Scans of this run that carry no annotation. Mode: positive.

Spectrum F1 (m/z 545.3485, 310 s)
|m/z|Relative|
|-----|-----|
|527.1895|19|
|513.3268|6|
|509.3594|100|
|488.6962|4|
|487.1431|11|
|485.1481|5|

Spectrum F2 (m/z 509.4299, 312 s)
|m/z|Relative|
|-----|-----|
|491.3651|6|
|478.3165|32|
|453.2625|4|
|356.2468|100|
|154.0601|28|

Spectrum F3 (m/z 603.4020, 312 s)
|m/z|Relative|
|-----|-----|
|441.2388|20|
|361.2735|31|
|317.0620|13|
|287.2365|100|
|269.2261|62|
|259.2423|11|
|245.2271|10|
|203.1796|18|
|189.1635|20|
|185.1324|4|
|175.1478|9|
|155.0103|62|
|133.1015|4|
|119.0855|8|
|109.1013|5|
|98.9837|7|

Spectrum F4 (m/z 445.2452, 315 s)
|m/z|Relative|
|-----|-----|
|436.7800|4|
|429.0341|27|
|427.1783|99|
|417.2667|4|
|409.2696|46|
|401.2787|10|
|400.2843|4|
|399.3876|8|
|389.0277|5|
|387.1209|6|
|385.2211|11|
|362.9999|13|
|361.2032|8|
|333.0495|100|
|315.1681|12|
|246.9478|5|
|231.1890|8|
|220.8738|18|
|202.8799|13|

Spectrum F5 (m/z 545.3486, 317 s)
|m/z|Relative|
|-----|-----|
|545.3433|14|
|527.4404|21|
|526.6945|5|
|513.3311|5|
|509.3587|100|
|487.1460|4|
|485.1356|6|
|429.1443|5|

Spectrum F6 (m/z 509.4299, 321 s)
|m/z|Relative|
|-----|-----|
|491.3988|6|
|478.3499|29|
|453.2523|15|
|356.2502|100|
|154.0713|26|

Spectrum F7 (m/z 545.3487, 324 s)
|m/z|Relative|
|-----|-----|
|527.3361|17|
|509.3778|100|
|488.1030|6|
|487.2879|4|
|485.3333|11|
|478.7188|6|
|461.0213|7|
|460.0821|6|
|445.3430|12|

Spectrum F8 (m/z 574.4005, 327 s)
|m/z|Relative|
|-----|-----|
|557.3074|100|
|556.3398|18|
|555.6337|10|
|487.2980|27|
|475.1510|6|
|431.1935|6|

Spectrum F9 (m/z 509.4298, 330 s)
|m/z|Relative|
|-----|-----|
|491.3886|5|
|478.4510|33|
|453.2098|20|
|356.2931|100|
|339.3381|5|
|154.0962|24|

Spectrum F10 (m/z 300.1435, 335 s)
|m/z|Relative|
|-----|-----|
|283.2252|32|
|282.2010|100|
|271.2700|10|
|263.9324|11|
|259.8372|6|
|254.1710|5|
|242.1685|22|
|240.1232|4|
|225.2402|20|
|220.1431|12|
|216.1803|5|
|214.8536|16|
|213.1969|16|
|200.1378|22|
|199.2355|57|
|181.1980|24|
|173.0993|8|
|168.1727|6|
|166.0853|17|
|160.0674|7|
|143.0200|9|
|128.0532|12|
|113.9261|9|
|106.0559|10|
|82.0474|19|

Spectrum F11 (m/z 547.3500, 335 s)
|m/z|Relative|
|-----|-----|
|455.1897|90|
|371.1587|77|
|292.3208|56|
|244.7294|60|
|240.1468|73|
|196.0539|70|
|163.1759|58|
|133.0865|85|
|112.8915|61|
|102.0500|52|
|95.0847|100|

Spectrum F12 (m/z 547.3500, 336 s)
|m/z|Relative|
|-----|-----|
|541.0450|11|
|538.3795|10|
|530.2595|86|
|529.3586|100|
|528.7041|23|
|515.3029|11|
|512.4238|6|
|511.3423|54|
|509.4156|75|
|503.2045|5|
|488.2459|16|
|487.2108|26|
|471.3273|5|
|465.1266|19|
|462.8404|11|
|455.2565|10|
|447.2017|10|
|437.5321|8|
|433.2073|18|
|427.2888|8|
|403.0748|7|
|373.1971|10|
|371.2566|6|
|362.2994|16|
|311.1407|5|
|310.1899|5|
|279.1824|9|
|190.8088|5|

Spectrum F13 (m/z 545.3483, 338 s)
|m/z|Relative|
|-----|-----|
|528.0002|7|
|527.1742|50|
|509.4434|100|
|498.9338|12|
|433.2133|27|
|429.0627|4|
|415.1414|4|
|377.2454|5|
|370.8867|5|
|344.2209|14|
|333.2057|4|
|278.2273|4|
|265.1436|6|
|245.1438|4|
|194.9473|4|
|165.0675|7|

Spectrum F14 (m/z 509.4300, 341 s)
|m/z|Relative|
|-----|-----|
|491.3105|7|
|478.4186|30|
|454.2822|8|
|453.2376|23|
|356.2716|100|
|154.0657|31|

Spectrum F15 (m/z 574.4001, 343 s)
|m/z|Relative|
|-----|-----|
|565.9733|7|
|557.2435|78|
|556.3149|56|
|555.3565|36|
|542.9340|8|
|542.2650|6|
|541.3065|13|
|538.3394|6|
|525.1752|4|
|520.5187|16|
|517.0647|4|
|514.0729|7|
|502.8288|5|
|487.3013|100|
|486.6985|5|
|482.3380|4|
|463.4636|6|
|452.4274|5|
|451.2622|13|
|433.3629|4|
|431.0622|17|
|419.3351|7|
|417.3099|6|
|411.1090|15|
|399.3285|6|
|297.1871|4|
|277.2767|6|

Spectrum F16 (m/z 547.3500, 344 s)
|m/z|Relative|
|-----|-----|
|528.1687|32|
|455.1838|100|
|376.1747|36|
|371.1647|57|
|323.1542|81|
|303.1087|23|
|284.0152|27|
|179.1565|25|
|154.1955|27|
|146.1543|27|
|141.1819|27|
|133.0858|99|
|128.9528|34|
|121.0641|30|
|101.9996|24|
|94.9131|28|

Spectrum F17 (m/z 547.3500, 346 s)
|m/z|Relative|
|-----|-----|
|539.1270|16|
|538.3192|89|
|530.2919|95|
|529.3521|100|
|528.3679|26|
|515.3311|9|
|512.3469|21|
|511.3363|44|
|509.3602|49|
|503.1476|12|
|501.2169|6|
|494.3275|6|
|493.3575|8|
|491.2412|9|
|489.1738|19|
|488.3981|20|
|487.2276|50|
|475.3582|20|
|462.3080|9|
|455.1529|31|
|452.0896|6|
|437.2889|7|
|427.0416|5|
|418.1247|6|
|417.1815|6|
|323.1634|19|
|279.1663|6|
|264.1194|6|

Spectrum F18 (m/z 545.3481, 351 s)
|m/z|Relative|
|-----|-----|
|528.2772|14|
|527.3857|36|
|526.2059|33|
|509.4615|100|
|501.5466|8|
|493.3418|5|
|485.2731|18|
|470.4145|5|
|463.3397|6|
|448.3427|7|
|427.0862|6|
|415.3020|5|
|279.2146|9|

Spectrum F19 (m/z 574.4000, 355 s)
|m/z|Relative|
|-----|-----|
|557.2458|8|
|556.4009|11|
|555.4227|15|
|542.4678|5|
|515.2137|6|
|514.2999|6|
|487.1924|100|
|452.3805|8|
|451.3689|9|
|431.2061|26|
|419.4571|5|
|336.6537|4|

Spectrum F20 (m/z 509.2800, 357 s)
|m/z|Relative|
|-----|-----|
|491.3031|5|
|478.2813|15|
|453.1130|100|
|356.2149|47|
|339.2377|5|
|154.0502|15|

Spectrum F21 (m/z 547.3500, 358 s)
|m/z|Relative|
|-----|-----|
|538.3001|9|
|530.2618|47|
|529.1917|100|
|515.2890|7|
|511.3017|13|
|509.3046|6|
|491.1502|6|
|489.2477|7|
|488.3699|24|
|487.3303|48|
|468.2615|10|
|431.2049|6|
|428.2357|11|
|427.2773|8|
|408.1685|23|
|407.2664|12|
|405.3244|10|
|384.1913|12|
|383.1581|12|
|364.2253|25|
|363.2529|18|
|320.2342|12|
|276.2946|6|
|271.1411|8|
|228.0990|9|
|227.0863|9|
|218.9995|13|
|175.0878|12|

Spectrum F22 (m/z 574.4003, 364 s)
|m/z|Relative|
|-----|-----|
|557.2922|26|
|556.3610|53|
|555.4742|15|
|542.3116|14|
|541.4599|6|
|539.4107|14|
|538.4056|11|
|519.3851|8|
|517.2434|11|
|516.2532|100|
|515.2645|12|
|514.2820|15|
|512.7303|6|
|489.7205|7|
|487.2540|91|
|481.2051|58|
|477.4319|6|
|472.7550|10|
|445.4296|10|
|431.1991|30|
|399.0398|7|
|397.2279|5|
|378.3807|7|
|377.2050|15|
|376.2499|6|
|375.0559|20|
|283.1330|8|
|262.1996|6|

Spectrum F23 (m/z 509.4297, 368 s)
|m/z|Relative|
|-----|-----|
|478.3091|29|
|453.2607|4|
|356.2230|100|
|154.0542|31|

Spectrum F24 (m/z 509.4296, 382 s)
|m/z|Relative|
|-----|-----|
|509.4331|100|
|491.4340|5|
|478.3529|24|
|356.3700|72|
|154.1179|23|
|123.0631|3|

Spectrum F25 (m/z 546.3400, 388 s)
|m/z|Relative|
|-----|-----|
|186.0774|26|
|185.0766|37|
|184.0730|100|
|104.1067|4|

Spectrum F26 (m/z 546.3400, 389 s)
|m/z|Relative|
|-----|-----|
|529.3127|6|
|528.3250|70|
|527.3421|43|
|186.0516|16|
|185.0280|35|
|184.0464|100|

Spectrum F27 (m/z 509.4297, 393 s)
|m/z|Relative|
|-----|-----|
|491.3509|5|
|478.3345|27|
|356.2347|100|
|154.0926|29|
|123.0036|5|

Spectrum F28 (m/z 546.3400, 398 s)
|m/z|Relative|
|-----|-----|
|546.3458|16|
|528.3350|8|
|186.0774|20|
|185.0766|34|
|184.0731|100|
|105.1100|12|
|104.1067|39|

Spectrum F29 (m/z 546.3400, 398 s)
|m/z|Relative|
|-----|-----|
|528.3019|69|
|527.3510|100|
|186.0455|5|
|185.0270|14|
|184.0273|40|

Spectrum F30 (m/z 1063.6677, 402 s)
|m/z|Relative|
|-----|-----|
|544.3389|46|
|526.3281|9|
|520.3389|45|
|502.3283|9|
|184.0730|100|
|104.1067|52|

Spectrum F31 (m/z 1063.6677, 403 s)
|m/z|Relative|
|-----|-----|
|647.3779|23|
|623.3514|25|
|558.3245|7|
|544.2813|100|
|534.3073|6|
|526.2986|15|
|520.2943|90|
|502.2838|15|

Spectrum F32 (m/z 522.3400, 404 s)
|m/z|Relative|
|-----|-----|
|504.2995|100|
|503.3337|38|
|486.3744|5|
|485.4259|5|
|186.0625|9|
|185.0476|15|
|184.0466|39|

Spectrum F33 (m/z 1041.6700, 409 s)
|m/z|Relative|
|-----|-----|
|522.3450|30|
|521.3422|49|
|520.3386|31|
|504.3359|5|
|503.3318|8|
|502.3280|6|
|186.0774|6|
|185.0766|19|
|184.0730|100|
|105.1100|10|
|104.1067|60|

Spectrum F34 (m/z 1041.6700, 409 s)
|m/z|Relative|
|-----|-----|
|625.3920|21|
|624.3818|31|
|623.3865|16|
|536.3571|4|
|535.2911|7|
|534.2674|4|
|522.2445|50|
|521.2741|100|
|520.2764|72|
|504.2516|9|
|503.3378|17|
|502.2679|10|

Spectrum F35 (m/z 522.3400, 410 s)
|m/z|Relative|
|-----|-----|
|522.3456|28|
|504.3347|12|
|186.0774|26|
|185.0767|38|
|184.0731|100|
|105.1100|14|
|104.1067|40|

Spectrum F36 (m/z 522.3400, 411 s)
|m/z|Relative|
|-----|-----|
|504.3582|100|
|503.3591|22|
|186.0476|7|
|185.0677|12|
|184.0597|28|

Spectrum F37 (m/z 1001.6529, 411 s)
|m/z|Relative|
|-----|-----|
|520.3386|53|
|502.3284|9|
|482.3231|53|
|464.3130|9|
|184.0730|100|
|104.1067|58|

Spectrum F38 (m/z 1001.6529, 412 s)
|m/z|Relative|
|-----|-----|
|623.3979|27|
|585.3377|22|
|534.3326|4|
|520.3120|100|
|502.2954|14|
|496.3371|5|
|482.2783|74|
|464.2885|13|

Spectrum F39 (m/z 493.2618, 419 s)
|m/z|Relative|
|-----|-----|
|493.2634|100|
|484.5108|1|
|476.4054|2|
|475.3746|12|
|474.4194|3|
|457.3673|1|
|449.3568|1|
|448.3838|2|
|439.1704|1|
|433.3938|1|
|393.0821|1|
|377.2908|1|
|357.3022|1|
|317.2701|1|
|270.1756|1|
|269.2311|1|
|177.1133|1|

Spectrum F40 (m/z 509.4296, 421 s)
|m/z|Relative|
|-----|-----|
|491.2703|100|
|490.2604|41|
|478.3247|14|
|385.2192|6|
|356.2333|47|
|185.0858|7|
|184.0115|39|
|154.0510|11|

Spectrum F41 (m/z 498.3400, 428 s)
|m/z|Relative|
|-----|-----|
|186.0773|32|
|185.0766|40|
|184.0730|100|

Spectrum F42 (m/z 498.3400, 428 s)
|m/z|Relative|
|-----|-----|
|480.2878|91|
|479.2983|30|
|186.0092|27|
|185.0375|38|
|184.0107|100|

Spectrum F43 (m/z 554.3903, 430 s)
|m/z|Relative|
|-----|-----|
|466.9288|30|
|413.2764|24|
|397.1374|24|
|302.1718|30|
|255.2330|57|
|189.0029|29|
|184.0733|100|
|175.0711|29|
|172.8652|28|
|119.1480|28|
|104.1067|57|

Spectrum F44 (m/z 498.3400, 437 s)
|m/z|Relative|
|-----|-----|
|498.3411|7|
|480.3354|4|
|186.0774|32|
|185.0766|45|
|184.0730|100|
|104.1067|10|

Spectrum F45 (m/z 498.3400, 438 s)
|m/z|Relative|
|-----|-----|
|480.3347|100|
|479.3623|27|
|478.3279|5|
|186.0435|29|
|185.0255|41|
|184.0440|98|

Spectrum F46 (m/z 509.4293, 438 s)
|m/z|Relative|
|-----|-----|
|491.3229|32|
|478.3723|31|
|385.3544|5|
|356.2895|100|
|184.0345|13|
|154.0797|30|

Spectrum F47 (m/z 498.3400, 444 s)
|m/z|Relative|
|-----|-----|
|498.3455|24|
|480.3346|9|
|186.0774|23|
|185.0766|37|
|184.0731|100|
|105.1099|13|
|104.1067|43|

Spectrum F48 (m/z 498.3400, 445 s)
|m/z|Relative|
|-----|-----|
|480.2506|36|
|479.2475|100|
|185.0046|12|
|183.9900|36|
|104.0297|10|

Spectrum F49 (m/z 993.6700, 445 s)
|m/z|Relative|
|-----|-----|
|498.3453|42|
|497.3425|63|
|496.3393|43|
|480.3351|7|
|479.3325|11|
|478.3284|8|
|186.0775|7|
|185.0767|20|
|184.0732|100|
|105.1100|12|
|104.1067|60|

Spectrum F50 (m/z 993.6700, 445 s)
|m/z|Relative|
|-----|-----|
|601.4178|24|
|600.4430|34|
|599.4281|17|
|512.3382|5|
|511.3409|7|
|510.3479|4|
|498.3152|63|
|497.3423|100|
|496.3605|75|
|480.3264|10|
|479.3295|16|
|478.3321|12|

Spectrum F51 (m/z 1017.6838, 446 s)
|m/z|Relative|
|-----|-----|
|522.3547|6|
|496.3391|26|
|478.3286|5|
|184.0730|100|
|104.1067|16|

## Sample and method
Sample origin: Homo sapiens
Acquired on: LTQ Velos ETD
Preparation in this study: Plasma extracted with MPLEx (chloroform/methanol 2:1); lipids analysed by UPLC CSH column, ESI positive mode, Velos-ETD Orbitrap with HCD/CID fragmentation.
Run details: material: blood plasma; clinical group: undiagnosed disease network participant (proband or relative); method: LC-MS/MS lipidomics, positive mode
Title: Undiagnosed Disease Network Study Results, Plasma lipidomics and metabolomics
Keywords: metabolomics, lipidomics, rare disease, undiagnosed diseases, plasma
